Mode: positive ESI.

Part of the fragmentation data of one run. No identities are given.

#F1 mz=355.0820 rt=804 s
mz=73.0501 | intensity=83,
mz=88.0263 | intensity=39,
mz=102.0962 | intensity=16,
mz=116.0587 | intensity=27,
mz=250.9779 | intensity=100,
mz=251.9778 | intensity=17,
mz=252.9532 | intensity=57,
mz=267.0122 | intensity=85,
mz=268.9877 | intensity=23,
mz=285.0160 | intensity=21

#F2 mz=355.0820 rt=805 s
mz=73.0514 | intensity=66,
mz=116.0587 | intensity=20,
mz=165.9770 | intensity=35,
mz=166.9874 | intensity=28,
mz=186.1957 | intensity=32,
mz=250.9767 | intensity=100,
mz=252.9590 | intensity=35,
mz=267.0104 | intensity=76,
mz=268.0068 | intensity=23,
mz=269.0034 | intensity=21

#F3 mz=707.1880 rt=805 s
mz=635.9575 | intensity=1,
mz=693.7282 | intensity=1,
mz=707.1877 | intensity=100

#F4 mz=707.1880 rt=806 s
mz=166.1278 | intensity=1,
mz=707.1885 | intensity=100

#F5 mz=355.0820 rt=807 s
mz=73.0506 | intensity=10,
mz=74.0525 | intensity=6,
mz=88.0791 | intensity=45,
mz=102.0941 | intensity=24,
mz=116.0554 | intensity=7,
mz=186.1923 | intensity=100,
mz=187.1904 | intensity=7,
mz=250.9755 | intensity=19,
mz=267.0093 | intensity=19,
mz=268.9902 | intensity=5

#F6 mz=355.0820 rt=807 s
mz=73.0505 | intensity=7,
mz=88.0805 | intensity=17,
mz=95.0928 | intensity=5,
mz=102.0973 | intensity=15,
mz=186.1916 | intensity=100,
mz=187.1959 | intensity=8,
mz=250.9720 | intensity=8,
mz=252.9558 | intensity=10,
mz=267.0084 | intensity=12,
mz=268.9971 | intensity=5

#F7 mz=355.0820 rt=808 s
mz=73.0491 | intensity=10,
mz=88.0794 | intensity=23,
mz=102.0954 | intensity=10,
mz=116.1118 | intensity=9,
mz=130.1272 | intensity=4,
mz=186.1916 | intensity=100,
mz=186.2265 | intensity=3,
mz=187.1944 | intensity=9,
mz=250.9797 | intensity=11,
mz=256.2677 | intensity=3

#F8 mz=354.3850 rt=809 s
mz=73.0505 | intensity=7,
mz=88.0803 | intensity=19,
mz=102.0959 | intensity=12,
mz=116.1126 | intensity=4,
mz=186.1920 | intensity=92,
mz=187.1956 | intensity=7,
mz=250.9806 | intensity=7,
mz=252.9626 | intensity=5,
mz=267.0076 | intensity=5,
mz=354.3819 | intensity=100

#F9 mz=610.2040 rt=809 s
mz=73.0511 | intensity=22,
mz=147.0706 | intensity=39,
mz=149.0512 | intensity=17,
mz=221.0927 | intensity=63,
mz=267.0088 | intensity=100,
mz=268.0105 | intensity=17,
mz=268.9936 | intensity=36,
mz=281.0598 | intensity=69,
mz=355.0797 | intensity=43,
mz=400.9956 | intensity=29

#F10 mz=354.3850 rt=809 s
mz=73.0511 | intensity=5,
mz=88.0802 | intensity=20,
mz=102.0933 | intensity=15,
mz=116.1117 | intensity=5,
mz=186.1921 | intensity=81,
mz=187.1960 | intensity=8,
mz=250.9780 | intensity=11,
mz=252.9494 | intensity=4,
mz=268.9955 | intensity=4,
mz=354.3835 | intensity=100

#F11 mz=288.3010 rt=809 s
mz=70.0684 | intensity=61,
mz=88.0804 | intensity=86,
mz=102.0972 | intensity=16,
mz=106.0904 | intensity=100,
mz=178.9673 | intensity=13,
mz=205.0256 | intensity=14,
mz=249.0004 | intensity=21,
mz=250.9800 | intensity=24,
mz=252.9503 | intensity=14,
mz=270.2940 | intensity=13

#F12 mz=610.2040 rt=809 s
mz=73.0504 | intensity=22,
mz=147.0716 | intensity=30,
mz=149.0517 | intensity=17,
mz=221.0931 | intensity=51,
mz=267.0073 | intensity=100,
mz=268.0074 | intensity=16,
mz=268.9898 | intensity=28,
mz=281.0590 | intensity=57,
mz=355.0812 | intensity=37,
mz=400.9949 | intensity=23

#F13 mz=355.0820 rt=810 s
mz=73.0504 | intensity=49,
mz=88.0248 | intensity=11,
mz=88.0786 | intensity=19,
mz=102.0950 | intensity=26,
mz=116.0581 | intensity=14,
mz=116.1099 | intensity=12,
mz=186.1926 | intensity=100,
mz=187.1949 | intensity=19,
mz=250.9772 | intensity=34,
mz=267.0057 | intensity=10

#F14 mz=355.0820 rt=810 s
mz=73.0500 | intensity=40,
mz=88.0801 | intensity=30,
mz=95.0895 | intensity=13,
mz=102.0955 | intensity=20,
mz=116.0571 | intensity=23,
mz=186.1918 | intensity=100,
mz=187.1949 | intensity=37,
mz=250.9731 | intensity=39,
mz=252.9594 | intensity=12,
mz=292.0679 | intensity=24

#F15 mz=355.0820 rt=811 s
mz=73.0521 | intensity=50,
mz=74.0644 | intensity=15,
mz=88.0810 | intensity=18,
mz=102.0947 | intensity=22,
mz=128.1041 | intensity=20,
mz=186.1902 | intensity=100,
mz=250.9745 | intensity=33,
mz=267.0091 | intensity=43,
mz=268.0175 | intensity=15,
mz=279.7564 | intensity=19

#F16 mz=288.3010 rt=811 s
mz=70.0692 | intensity=67,
mz=85.1049 | intensity=19,
mz=88.0803 | intensity=100,
mz=106.0907 | intensity=60,
mz=178.9696 | intensity=10,
mz=203.0072 | intensity=11,
mz=248.9968 | intensity=17,
mz=250.9783 | intensity=15,
mz=270.2855 | intensity=13,
mz=288.2996 | intensity=71

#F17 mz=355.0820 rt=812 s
mz=73.0517 | intensity=63,
mz=88.0250 | intensity=45,
mz=88.0790 | intensity=37,
mz=95.0905 | intensity=23,
mz=116.0562 | intensity=34,
mz=148.0987 | intensity=23,
mz=186.1916 | intensity=100,
mz=250.9663 | intensity=21,
mz=252.9563 | intensity=36,
mz=267.0097 | intensity=49

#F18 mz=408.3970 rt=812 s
mz=72.0485 | intensity=5,
mz=212.2072 | intensity=22,
mz=212.2434 | intensity=19,
mz=230.2587 | intensity=9,
mz=240.2405 | intensity=100,
mz=241.2447 | intensity=13,
mz=254.2569 | intensity=11,
mz=380.3995 | intensity=49,
mz=381.4042 | intensity=12,
mz=408.3983 | intensity=10

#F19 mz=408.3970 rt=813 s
mz=114.0603 | intensity=7,
mz=212.2085 | intensity=22,
mz=212.2435 | intensity=19,
mz=230.2572 | intensity=9,
mz=240.2404 | intensity=100,
mz=241.2430 | intensity=10,
mz=254.2572 | intensity=11,
mz=380.4010 | intensity=52,
mz=381.4041 | intensity=10,
mz=408.3923 | intensity=7

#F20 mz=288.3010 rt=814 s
mz=70.0692 | intensity=28,
mz=85.1045 | intensity=11,
mz=88.0801 | intensity=100,
mz=102.0965 | intensity=11,
mz=106.0904 | intensity=73,
mz=205.0246 | intensity=8,
mz=249.0073 | intensity=7,
mz=250.9743 | intensity=11,
mz=270.2911 | intensity=19,
mz=288.3004 | intensity=77

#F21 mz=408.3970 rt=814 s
mz=72.0472 | intensity=5,
mz=114.0631 | intensity=4,
mz=212.2098 | intensity=12,
mz=212.2442 | intensity=19,
mz=230.2521 | intensity=9,
mz=240.2406 | intensity=100,
mz=241.2436 | intensity=14,
mz=254.2576 | intensity=8,
mz=380.4002 | intensity=39,
mz=381.4039 | intensity=9

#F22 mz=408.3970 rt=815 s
mz=95.0913 | intensity=10,
mz=212.2073 | intensity=14,
mz=212.2444 | intensity=27,
mz=230.2502 | intensity=8,
mz=240.2404 | intensity=100,
mz=241.2427 | intensity=14,
mz=254.2566 | intensity=14,
mz=380.4001 | intensity=62,
mz=381.4016 | intensity=11,
mz=408.3970 | intensity=10

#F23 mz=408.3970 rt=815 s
mz=86.0635 | intensity=12,
mz=95.0901 | intensity=9,
mz=212.2070 | intensity=21,
mz=212.2386 | intensity=9,
mz=230.2624 | intensity=20,
mz=240.2401 | intensity=100,
mz=241.2417 | intensity=21,
mz=254.2615 | intensity=24,
mz=380.4012 | intensity=76,
mz=381.4020 | intensity=17

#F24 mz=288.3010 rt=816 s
mz=70.0691 | intensity=45,
mz=71.0721 | intensity=15,
mz=88.0797 | intensity=97,
mz=102.0949 | intensity=30,
mz=106.0898 | intensity=100,
mz=150.0675 | intensity=14,
mz=205.0185 | intensity=16,
mz=207.0082 | intensity=12,
mz=250.9750 | intensity=21,
mz=288.3002 | intensity=67

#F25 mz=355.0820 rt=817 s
mz=73.0513 | intensity=70,
mz=88.0276 | intensity=18,
mz=97.0536 | intensity=14,
mz=116.0558 | intensity=36,
mz=153.0929 | intensity=14,
mz=250.9631 | intensity=23,
mz=250.9769 | intensity=100,
mz=252.9538 | intensity=22,
mz=267.0006 | intensity=43,
mz=269.0091 | intensity=23

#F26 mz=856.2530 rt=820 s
mz=854.2447 | intensity=3,
mz=856.2480 | intensity=100

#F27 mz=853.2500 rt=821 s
mz=267.0128 | intensity=1,
mz=357.0768 | intensity=1,
mz=853.2484 | intensity=100

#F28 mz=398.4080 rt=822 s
mz=85.1055 | intensity=2,
mz=95.0880 | intensity=3,
mz=105.0712 | intensity=3,
mz=161.1400 | intensity=3,
mz=212.2113 | intensity=2,
mz=212.2446 | intensity=26,
mz=213.1916 | intensity=10,
mz=230.2558 | intensity=100,
mz=231.2604 | intensity=12,
mz=380.4052 | intensity=3

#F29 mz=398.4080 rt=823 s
mz=71.0899 | intensity=2,
mz=93.0728 | intensity=3,
mz=105.0739 | intensity=2,
mz=109.1047 | intensity=4,
mz=147.1214 | intensity=5,
mz=212.2454 | intensity=26,
mz=213.1960 | intensity=12,
mz=213.2464 | intensity=5,
mz=230.2559 | intensity=100,
mz=231.2605 | intensity=10

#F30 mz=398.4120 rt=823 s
mz=93.0732 | intensity=5,
mz=95.0907 | intensity=5,
mz=119.0921 | intensity=3,
mz=133.1046 | intensity=5,
mz=147.1230 | intensity=5,
mz=212.2456 | intensity=31,
mz=213.1915 | intensity=9,
mz=213.2459 | intensity=6,
mz=230.2562 | intensity=100,
mz=231.2583 | intensity=12

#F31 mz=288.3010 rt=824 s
mz=70.0705 | intensity=33,
mz=85.1002 | intensity=14,
mz=88.0798 | intensity=100,
mz=89.0859 | intensity=10,
mz=102.0961 | intensity=22,
mz=106.0903 | intensity=92,
mz=249.0065 | intensity=7,
mz=250.9765 | intensity=16,
mz=252.9545 | intensity=9,
mz=288.3018 | intensity=37

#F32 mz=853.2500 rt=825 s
mz=283.0601 | intensity=1,
mz=853.2494 | intensity=100

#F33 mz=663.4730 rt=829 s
mz=327.0885 | intensity=36,
mz=328.0915 | intensity=4,
mz=383.1516 | intensity=55,
mz=384.1552 | intensity=8,
mz=439.2158 | intensity=87,
mz=440.2181 | intensity=20,
mz=495.2805 | intensity=100,
mz=496.2841 | intensity=29,
mz=497.2875 | intensity=4,
mz=551.3456 | intensity=9

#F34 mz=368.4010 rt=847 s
mz=88.0785 | intensity=19,
mz=102.0967 | intensity=16,
mz=116.1116 | intensity=7,
mz=165.9841 | intensity=4,
mz=166.9896 | intensity=6,
mz=200.2080 | intensity=57,
mz=201.2067 | intensity=8,
mz=285.3095 | intensity=7,
mz=324.3358 | intensity=4,
mz=368.4003 | intensity=100

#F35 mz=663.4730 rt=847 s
mz=327.0862 | intensity=29,
mz=328.0928 | intensity=5,
mz=383.1513 | intensity=54,
mz=384.1566 | intensity=10,
mz=439.2160 | intensity=70,
mz=440.2199 | intensity=16,
mz=495.2791 | intensity=100,
mz=496.2835 | intensity=25,
mz=497.2914 | intensity=5,
mz=551.3423 | intensity=7

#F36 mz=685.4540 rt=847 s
mz=97.1052 | intensity=1,
mz=137.0173 | intensity=2,
mz=147.0691 | intensity=2,
mz=149.0683 | intensity=2,
mz=227.0453 | intensity=2,
mz=355.1519 | intensity=2,
mz=380.3919 | intensity=1,
mz=390.3315 | intensity=4,
mz=493.8588 | intensity=2,
mz=685.4545 | intensity=100

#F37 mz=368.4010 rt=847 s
mz=88.0792 | intensity=20,
mz=102.0951 | intensity=12,
mz=116.1129 | intensity=6,
mz=130.1308 | intensity=5,
mz=165.9844 | intensity=8,
mz=200.2083 | intensity=80,
mz=201.2134 | intensity=8,
mz=270.2851 | intensity=4,
mz=326.9781 | intensity=5,
mz=368.3990 | intensity=100

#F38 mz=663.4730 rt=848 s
mz=327.0880 | intensity=33,
mz=328.0960 | intensity=6,
mz=383.1515 | intensity=55,
mz=384.1564 | intensity=8,
mz=439.2155 | intensity=82,
mz=440.2197 | intensity=12,
mz=441.2229 | intensity=4,
mz=495.2803 | intensity=100,
mz=496.2823 | intensity=19,
mz=551.3432 | intensity=11

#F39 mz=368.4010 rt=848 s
mz=74.0623 | intensity=5,
mz=88.0779 | intensity=21,
mz=102.0975 | intensity=8,
mz=166.9954 | intensity=7,
mz=200.2092 | intensity=70,
mz=201.2105 | intensity=7,
mz=242.2593 | intensity=4,
mz=324.3337 | intensity=7,
mz=326.9938 | intensity=5,
mz=368.3999 | intensity=100

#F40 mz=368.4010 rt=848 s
mz=88.0815 | intensity=18,
mz=107.0836 | intensity=5,
mz=165.9855 | intensity=6,
mz=200.2084 | intensity=75,
mz=201.2104 | intensity=6,
mz=250.9790 | intensity=4,
mz=256.2695 | intensity=6,
mz=324.3290 | intensity=6,
mz=326.9743 | intensity=10,
mz=368.4023 | intensity=100

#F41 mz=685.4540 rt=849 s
mz=135.1212 | intensity=3,
mz=139.0403 | intensity=5,
mz=247.2398 | intensity=4,
mz=342.0325 | intensity=3,
mz=346.1695 | intensity=5,
mz=361.0044 | intensity=3,
mz=510.4320 | intensity=3,
mz=597.4832 | intensity=4,
mz=667.7168 | intensity=5,
mz=685.4573 | intensity=100

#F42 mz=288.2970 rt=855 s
mz=68.0564 | intensity=6,
mz=70.0693 | intensity=51,
mz=85.1054 | intensity=6,
mz=88.0810 | intensity=100,
mz=102.0940 | intensity=11,
mz=106.0894 | intensity=53,
mz=135.0721 | intensity=7,
mz=206.9950 | intensity=5,
mz=249.0107 | intensity=7,
mz=288.3008 | intensity=66

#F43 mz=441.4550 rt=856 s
mz=212.2442 | intensity=13,
mz=230.2553 | intensity=100,
mz=231.2594 | intensity=14

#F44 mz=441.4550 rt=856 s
mz=212.2451 | intensity=14,
mz=230.2559 | intensity=100,
mz=231.2579 | intensity=14

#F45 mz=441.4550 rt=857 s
mz=212.2446 | intensity=11,
mz=230.2560 | intensity=100,
mz=231.2591 | intensity=15

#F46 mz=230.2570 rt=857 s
mz=108.0591 | intensity=13,
mz=119.0053 | intensity=13,
mz=139.0147 | intensity=19,
mz=145.0740 | intensity=16,
mz=148.0908 | intensity=100,
mz=172.0906 | intensity=13,
mz=178.9687 | intensity=28,
mz=191.0047 | intensity=16,
mz=217.1552 | intensity=21,
mz=226.0823 | intensity=13

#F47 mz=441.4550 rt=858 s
mz=212.2445 | intensity=11,
mz=230.2559 | intensity=100,
mz=231.2580 | intensity=12

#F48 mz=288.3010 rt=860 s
mz=70.0699 | intensity=21,
mz=88.0794 | intensity=100,
mz=102.0933 | intensity=13,
mz=106.0922 | intensity=55,
mz=203.0028 | intensity=12,
mz=203.9786 | intensity=6,
mz=222.9424 | intensity=12,
mz=248.9919 | intensity=5,
mz=250.9767 | intensity=8,
mz=252.9627 | intensity=6

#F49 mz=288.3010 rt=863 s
mz=70.0694 | intensity=47,
mz=88.0791 | intensity=100,
mz=89.0825 | intensity=11,
mz=102.0955 | intensity=10,
mz=106.0905 | intensity=96,
mz=118.0644 | intensity=19,
mz=178.9936 | intensity=19,
mz=248.9969 | intensity=36,
mz=250.9753 | intensity=15,
mz=270.2864 | intensity=20

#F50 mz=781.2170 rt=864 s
mz=267.9996 | intensity=1,
mz=353.2746 | intensity=1,
mz=766.0963 | intensity=1,
mz=766.2405 | intensity=1,
mz=779.2198 | intensity=1,
mz=781.2177 | intensity=100

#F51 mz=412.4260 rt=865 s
mz=95.0896 | intensity=3,
mz=212.2448 | intensity=29,
mz=213.2474 | intensity=5,
mz=226.2237 | intensity=3,
mz=227.2095 | intensity=12,
mz=230.2562 | intensity=100,
mz=231.2597 | intensity=13

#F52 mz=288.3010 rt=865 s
mz=70.0683 | intensity=50,
mz=88.0805 | intensity=100,
mz=89.0774 | intensity=8,
mz=102.0974 | intensity=17,
mz=106.0913 | intensity=81,
mz=195.0019 | intensity=8,
mz=226.2525 | intensity=14,
mz=252.9527 | intensity=8,
mz=270.2876 | intensity=13,
mz=288.2978 | intensity=55

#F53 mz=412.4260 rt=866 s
mz=95.0899 | intensity=3,
mz=212.2444 | intensity=28,
mz=213.2471 | intensity=5,
mz=227.2091 | intensity=13,
mz=230.2555 | intensity=100,
mz=231.2583 | intensity=12

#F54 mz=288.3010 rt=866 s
mz=70.0689 | intensity=40,
mz=85.1071 | intensity=7,
mz=88.0797 | intensity=100,
mz=102.0966 | intensity=12,
mz=106.0907 | intensity=45,
mz=179.9999 | intensity=8,
mz=248.9955 | intensity=17,
mz=270.2812 | intensity=35,
mz=271.2786 | intensity=13,
mz=288.3003 | intensity=42

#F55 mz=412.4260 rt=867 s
mz=95.0888 | intensity=3,
mz=212.2444 | intensity=23,
mz=213.2501 | intensity=3,
mz=227.2087 | intensity=12,
mz=230.2554 | intensity=100,
mz=231.2593 | intensity=14

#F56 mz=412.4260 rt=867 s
mz=212.2444 | intensity=25,
mz=213.2493 | intensity=2,
mz=226.2249 | intensity=2,
mz=227.2079 | intensity=9,
mz=230.2557 | intensity=100,
mz=231.2589 | intensity=12

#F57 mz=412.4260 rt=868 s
mz=212.2450 | intensity=24,
mz=213.2502 | intensity=3,
mz=227.2100 | intensity=9,
mz=230.2568 | intensity=100,
mz=231.2589 | intensity=11,
mz=394.4163 | intensity=3

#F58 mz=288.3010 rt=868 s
mz=70.0697 | intensity=45,
mz=71.0885 | intensity=9,
mz=88.0812 | intensity=100,
mz=102.0981 | intensity=12,
mz=106.0905 | intensity=89,
mz=177.9852 | intensity=10,
mz=244.2746 | intensity=10,
mz=248.9967 | intensity=10,
mz=270.2859 | intensity=20,
mz=288.2988 | intensity=58

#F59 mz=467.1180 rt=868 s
mz=105.0751 | intensity=2,
mz=147.0749 | intensity=2,
mz=223.0466 | intensity=2,
mz=224.9642 | intensity=2,
mz=240.2506 | intensity=2,
mz=298.3156 | intensity=6,
mz=385.1858 | intensity=5,
mz=390.0878 | intensity=2,
mz=461.7642 | intensity=3,
mz=467.1164 | intensity=100

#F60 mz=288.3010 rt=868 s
mz=57.0731 | intensity=5,
mz=70.0698 | intensity=45,
mz=85.1137 | intensity=6,
mz=88.0807 | intensity=100,
mz=102.0956 | intensity=9,
mz=106.0911 | intensity=48,
mz=136.1153 | intensity=6,
mz=224.0283 | intensity=8,
mz=252.9590 | intensity=6,
mz=288.3005 | intensity=52

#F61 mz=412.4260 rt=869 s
mz=95.0911 | intensity=4,
mz=212.2443 | intensity=25,
mz=213.2458 | intensity=3,
mz=227.2086 | intensity=10,
mz=228.2131 | intensity=2,
mz=230.2561 | intensity=100,
mz=231.2589 | intensity=11

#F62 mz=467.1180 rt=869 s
mz=75.0442 | intensity=2,
mz=81.0790 | intensity=2,
mz=128.0583 | intensity=2,
mz=227.0858 | intensity=2,
mz=270.2971 | intensity=2,
mz=282.1030 | intensity=2,
mz=312.1473 | intensity=2,
mz=374.8279 | intensity=2,
mz=385.1855 | intensity=4,
mz=467.1157 | intensity=100

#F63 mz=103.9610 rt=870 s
mz=65.0420 | intensity=100,
mz=67.0598 | intensity=20,
mz=69.0052 | intensity=18,
mz=79.0575 | intensity=17,
mz=80.0557 | intensity=16,
mz=81.0619 | intensity=16,
mz=92.0539 | intensity=40,
mz=93.0523 | intensity=19

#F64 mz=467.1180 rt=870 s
mz=95.0849 | intensity=2,
mz=116.1116 | intensity=1,
mz=158.1037 | intensity=2,
mz=200.2391 | intensity=2,
mz=275.1710 | intensity=2,
mz=281.3162 | intensity=4,
mz=282.0609 | intensity=2,
mz=298.3245 | intensity=5,
mz=386.2002 | intensity=1,
mz=467.1158 | intensity=100

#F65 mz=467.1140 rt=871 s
mz=95.0947 | intensity=3,
mz=105.0778 | intensity=3,
mz=189.1216 | intensity=5,
mz=230.2560 | intensity=3,
mz=231.9553 | intensity=4,
mz=270.2619 | intensity=3,
mz=291.1156 | intensity=4,
mz=385.1928 | intensity=5,
mz=386.3172 | intensity=2,
mz=467.1158 | intensity=100

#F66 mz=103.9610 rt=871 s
mz=65.0443 | intensity=85,
mz=65.0516 | intensity=13,
mz=67.0600 | intensity=65,
mz=78.0342 | intensity=20,
mz=92.0260 | intensity=23,
mz=92.0516 | intensity=100,
mz=93.0614 | intensity=45

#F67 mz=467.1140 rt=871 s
mz=73.0488 | intensity=3,
mz=81.0696 | intensity=4,
mz=95.0937 | intensity=3,
mz=109.1025 | intensity=3,
mz=140.0793 | intensity=4,
mz=200.2436 | intensity=5,
mz=233.1463 | intensity=4,
mz=298.3181 | intensity=16,
mz=365.2043 | intensity=6,
mz=467.1127 | intensity=100

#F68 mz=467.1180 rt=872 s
mz=81.0767 | intensity=13,
mz=88.0772 | intensity=7,
mz=125.1023 | intensity=6,
mz=200.2307 | intensity=8,
mz=270.2820 | intensity=7,
mz=298.3175 | intensity=28,
mz=299.3244 | intensity=13,
mz=385.2039 | intensity=11,
mz=420.4363 | intensity=14,
mz=467.1166 | intensity=100

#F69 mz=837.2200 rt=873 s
mz=281.0616 | intensity=1,
mz=357.0764 | intensity=1,
mz=837.2178 | intensity=100

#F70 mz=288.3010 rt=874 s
mz=70.0700 | intensity=44,
mz=88.0801 | intensity=100,
mz=106.0906 | intensity=48,
mz=107.0849 | intensity=8,
mz=222.9417 | intensity=9,
mz=248.9946 | intensity=7,
mz=249.9984 | intensity=7,
mz=270.2743 | intensity=6,
mz=270.2875 | intensity=7,
mz=288.2988 | intensity=44

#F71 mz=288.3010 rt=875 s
mz=70.0689 | intensity=37,
mz=71.0883 | intensity=14,
mz=88.0800 | intensity=100,
mz=106.0918 | intensity=71,
mz=247.0167 | intensity=16,
mz=248.9995 | intensity=15,
mz=249.9963 | intensity=14,
mz=250.9839 | intensity=23,
mz=252.9552 | intensity=11,
mz=288.2990 | intensity=63

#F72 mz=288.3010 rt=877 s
mz=70.0686 | intensity=45,
mz=85.1064 | intensity=22,
mz=88.0802 | intensity=100,
mz=91.0241 | intensity=16,
mz=106.0919 | intensity=66,
mz=188.0147 | intensity=20,
mz=248.9954 | intensity=26,
mz=249.9912 | intensity=18,
mz=250.9816 | intensity=19,
mz=288.3000 | intensity=42

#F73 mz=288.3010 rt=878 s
mz=70.0703 | intensity=44,
mz=88.0805 | intensity=100,
mz=102.0992 | intensity=12,
mz=106.0910 | intensity=57,
mz=148.0935 | intensity=7,
mz=150.1107 | intensity=7,
mz=203.0089 | intensity=11,
mz=250.9825 | intensity=10,
mz=271.2935 | intensity=8,
mz=288.3025 | intensity=66

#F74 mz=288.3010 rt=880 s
mz=70.0702 | intensity=42,
mz=88.0790 | intensity=75,
mz=102.0987 | intensity=17,
mz=106.0921 | intensity=100,
mz=178.9700 | intensity=17,
mz=179.0117 | intensity=16,
mz=222.9448 | intensity=15,
mz=248.9989 | intensity=16,
mz=250.9795 | intensity=30,
mz=270.2811 | intensity=18

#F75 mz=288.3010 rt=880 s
mz=70.0714 | intensity=34,
mz=85.1069 | intensity=8,
mz=88.0799 | intensity=100,
mz=102.0903 | intensity=8,
mz=106.0919 | intensity=55,
mz=222.9416 | intensity=11,
mz=248.9956 | intensity=20,
mz=250.9759 | intensity=19,
mz=270.2815 | intensity=8,
mz=288.2975 | intensity=35

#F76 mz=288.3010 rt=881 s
mz=70.0682 | intensity=48,
mz=88.0791 | intensity=100,
mz=106.0921 | intensity=74,
mz=157.0975 | intensity=14,
mz=226.2627 | intensity=15,
mz=244.2773 | intensity=8,
mz=248.9937 | intensity=17,
mz=270.2911 | intensity=13,
mz=273.2770 | intensity=11,
mz=288.2973 | intensity=56

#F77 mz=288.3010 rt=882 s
mz=70.0686 | intensity=56,
mz=85.1045 | intensity=10,
mz=88.0806 | intensity=100,
mz=106.0920 | intensity=100,
mz=221.9967 | intensity=10,
mz=248.9722 | intensity=12,
mz=248.9994 | intensity=20,
mz=250.9742 | intensity=38,
mz=270.3018 | intensity=10,
mz=288.3022 | intensity=52

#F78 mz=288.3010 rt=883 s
mz=70.0691 | intensity=39,
mz=88.0800 | intensity=100,
mz=100.0823 | intensity=7,
mz=102.0973 | intensity=6,
mz=106.0925 | intensity=47,
mz=178.9715 | intensity=7,
mz=206.9967 | intensity=7,
mz=248.9934 | intensity=12,
mz=250.9708 | intensity=16,
mz=270.2876 | intensity=4

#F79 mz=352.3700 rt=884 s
mz=84.0844 | intensity=1,
mz=86.1009 | intensity=28,
mz=87.1054 | intensity=2,
mz=112.0811 | intensity=1,
mz=140.1135 | intensity=1,
mz=142.1296 | intensity=1,
mz=156.1450 | intensity=2,
mz=170.1599 | intensity=2,
mz=267.0070 | intensity=1,
mz=352.3681 | intensity=100

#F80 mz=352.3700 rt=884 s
mz=69.0756 | intensity=1,
mz=84.0811 | intensity=1,
mz=86.1008 | intensity=28,
mz=87.1019 | intensity=3,
mz=112.0795 | intensity=1,
mz=142.1256 | intensity=1,
mz=156.1463 | intensity=2,
mz=213.0102 | intensity=1,
mz=352.3683 | intensity=100

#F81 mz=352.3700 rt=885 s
mz=84.0837 | intensity=2,
mz=86.1004 | intensity=27,
mz=87.1067 | intensity=2,
mz=112.0809 | intensity=1,
mz=140.1125 | intensity=1,
mz=142.1265 | intensity=2,
mz=156.1469 | intensity=1,
mz=352.3679 | intensity=100

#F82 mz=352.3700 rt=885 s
mz=69.0760 | intensity=1,
mz=84.0847 | intensity=1,
mz=86.1007 | intensity=28,
mz=87.1041 | intensity=1,
mz=88.9962 | intensity=1,
mz=112.0833 | intensity=1,
mz=140.1121 | intensity=1,
mz=142.1255 | intensity=2,
mz=156.1453 | intensity=2,
mz=352.3684 | intensity=100

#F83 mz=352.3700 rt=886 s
mz=69.0739 | intensity=1,
mz=84.0864 | intensity=1,
mz=86.1008 | intensity=25,
mz=87.1051 | intensity=1,
mz=95.0911 | intensity=1,
mz=140.1135 | intensity=2,
mz=142.1281 | intensity=1,
mz=156.1440 | intensity=1,
mz=157.1483 | intensity=1,
mz=352.3689 | intensity=100

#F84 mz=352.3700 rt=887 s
mz=81.0740 | intensity=1,
mz=84.0847 | intensity=1,
mz=86.1004 | intensity=23,
mz=87.1030 | intensity=1,
mz=109.1027 | intensity=1,
mz=142.1249 | intensity=2,
mz=156.1434 | intensity=1,
mz=157.1457 | intensity=1,
mz=214.7511 | intensity=1,
mz=352.3676 | intensity=100

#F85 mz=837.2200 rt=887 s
mz=221.0945 | intensity=1,
mz=837.2171 | intensity=100

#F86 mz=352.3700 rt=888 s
mz=84.0822 | intensity=2,
mz=86.1004 | intensity=28,
mz=87.1030 | intensity=2,
mz=112.0817 | intensity=1,
mz=156.1457 | intensity=2,
mz=170.1610 | intensity=2,
mz=253.0380 | intensity=1,
mz=267.0055 | intensity=1,
mz=285.8924 | intensity=1,
mz=352.3676 | intensity=100

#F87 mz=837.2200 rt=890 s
mz=147.0710 | intensity=1,
mz=283.0600 | intensity=1,
mz=357.0748 | intensity=1,
mz=837.2175 | intensity=100

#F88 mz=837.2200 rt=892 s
mz=267.0063 | intensity=1,
mz=281.0573 | intensity=1,
mz=283.0587 | intensity=1,
mz=837.2170 | intensity=100

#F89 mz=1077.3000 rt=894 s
mz=1076.3069 | intensity=4,
mz=1077.2920 | intensity=100

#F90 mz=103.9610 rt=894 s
mz=65.0425 | intensity=27,
mz=67.0479 | intensity=49,
mz=77.0419 | intensity=69,
mz=78.0326 | intensity=20,
mz=79.0569 | intensity=44,
mz=92.0490 | intensity=31,
mz=92.0556 | intensity=100,
mz=93.0576 | intensity=21

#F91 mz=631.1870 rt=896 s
mz=227.0523 | intensity=1,
mz=267.0067 | intensity=1,
mz=343.0275 | intensity=1,
mz=344.0208 | intensity=1,
mz=631.1897 | intensity=100

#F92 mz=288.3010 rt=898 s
mz=70.0690 | intensity=53,
mz=71.0904 | intensity=12,
mz=85.1072 | intensity=10,
mz=88.0799 | intensity=100,
mz=89.0773 | intensity=11,
mz=102.0953 | intensity=11,
mz=106.0889 | intensity=77,
mz=178.9657 | intensity=10,
mz=270.2901 | intensity=18,
mz=288.2978 | intensity=48

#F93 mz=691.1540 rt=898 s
mz=690.0139 | intensity=1,
mz=691.1573 | intensity=100

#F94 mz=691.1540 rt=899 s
mz=691.1571 | intensity=100,
mz=691.3854 | intensity=2

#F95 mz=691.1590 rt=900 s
mz=571.4178 | intensity=1,
mz=691.1565 | intensity=100

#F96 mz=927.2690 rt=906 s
mz=284.0472 | intensity=1,
mz=357.0810 | intensity=1,
mz=927.2701 | intensity=100

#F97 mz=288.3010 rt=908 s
mz=70.0711 | intensity=20,
mz=88.0803 | intensity=100,
mz=102.0961 | intensity=7,
mz=106.0903 | intensity=60,
mz=148.0948 | intensity=6,
mz=248.9896 | intensity=18,
mz=252.9466 | intensity=6,
mz=270.2883 | intensity=17,
mz=274.2258 | intensity=6,
mz=288.3002 | intensity=44

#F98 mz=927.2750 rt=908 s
mz=927.2711 | intensity=100

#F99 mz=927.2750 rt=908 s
mz=267.0033 | intensity=1,
mz=927.2717 | intensity=100

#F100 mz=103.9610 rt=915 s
mz=63.0273 | intensity=20,
mz=65.0445 | intensity=30,
mz=67.0443 | intensity=29,
mz=77.0421 | intensity=56,
mz=92.0517 | intensity=100,
mz=93.0624 | intensity=34,
mz=96.9763 | intensity=15
